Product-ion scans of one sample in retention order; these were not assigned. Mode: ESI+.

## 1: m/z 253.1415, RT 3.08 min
strong (>30%): 253.141
medium (5-30%): 206.154 234.149

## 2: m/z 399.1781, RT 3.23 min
strong (>30%): 399.178
medium (5-30%): 84.081 148.873

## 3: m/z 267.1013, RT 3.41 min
strong (>30%): 267.100 249.091 107.049
medium (5-30%): 225.091 221.096 207.081 115.063

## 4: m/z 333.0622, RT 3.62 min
strong (>30%): 333.062
weak (<5%): 258.014

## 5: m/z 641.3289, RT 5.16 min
strong (>30%): 224.066 337.150 212.066
medium (5-30%): 315.167 349.149

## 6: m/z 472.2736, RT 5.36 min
strong (>30%): 80.948 431.246 413.237 449.258 467.267
medium (5-30%): 437.264 468.274 395.227 448.336 450.263 414.241 145.852 159.162

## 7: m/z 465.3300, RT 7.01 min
strong (>30%): 465.335 294.316 312.325
medium (5-30%): 98.130 104.079

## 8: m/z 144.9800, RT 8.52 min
strong (>30%): 121.966
medium (5-30%): 62.929 103.955
weak (<5%): 144.982

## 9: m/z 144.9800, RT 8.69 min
strong (>30%): 121.966
medium (5-30%): 62.929 103.955
weak (<5%): 144.982

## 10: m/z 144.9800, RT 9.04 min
strong (>30%): 121.966
medium (5-30%): 62.929 103.956
weak (<5%): 144.982

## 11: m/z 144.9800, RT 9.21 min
strong (>30%): 121.966
medium (5-30%): 62.929 103.956
weak (<5%): 144.982

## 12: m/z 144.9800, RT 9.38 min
strong (>30%): 121.966
medium (5-30%): 62.929 103.956
weak (<5%): 144.982

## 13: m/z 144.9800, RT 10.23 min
strong (>30%): 121.966
medium (5-30%): 62.929 103.956
weak (<5%): 144.982

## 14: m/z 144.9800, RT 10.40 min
strong (>30%): 121.966
medium (5-30%): 62.929 103.956

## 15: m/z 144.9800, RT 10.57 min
strong (>30%): 121.966
medium (5-30%): 62.929 103.955

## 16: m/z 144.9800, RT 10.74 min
strong (>30%): 121.966
medium (5-30%): 62.930 103.956
weak (<5%): 144.982

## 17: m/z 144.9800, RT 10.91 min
strong (>30%): 121.966
medium (5-30%): 62.929 103.955
weak (<5%): 144.982

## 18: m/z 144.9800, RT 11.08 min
strong (>30%): 121.966
medium (5-30%): 62.929 103.956
weak (<5%): 144.982

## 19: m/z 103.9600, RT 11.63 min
strong (>30%): 62.929

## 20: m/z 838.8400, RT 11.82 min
strong (>30%): 226.951 158.964 90.977
medium (5-30%): 362.926 430.910

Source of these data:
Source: Rattus
MS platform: Q Exactive
Preparation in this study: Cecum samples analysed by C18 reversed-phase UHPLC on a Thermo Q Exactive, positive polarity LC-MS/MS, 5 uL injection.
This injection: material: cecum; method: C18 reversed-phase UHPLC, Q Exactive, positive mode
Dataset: SEED - Rat Cecum
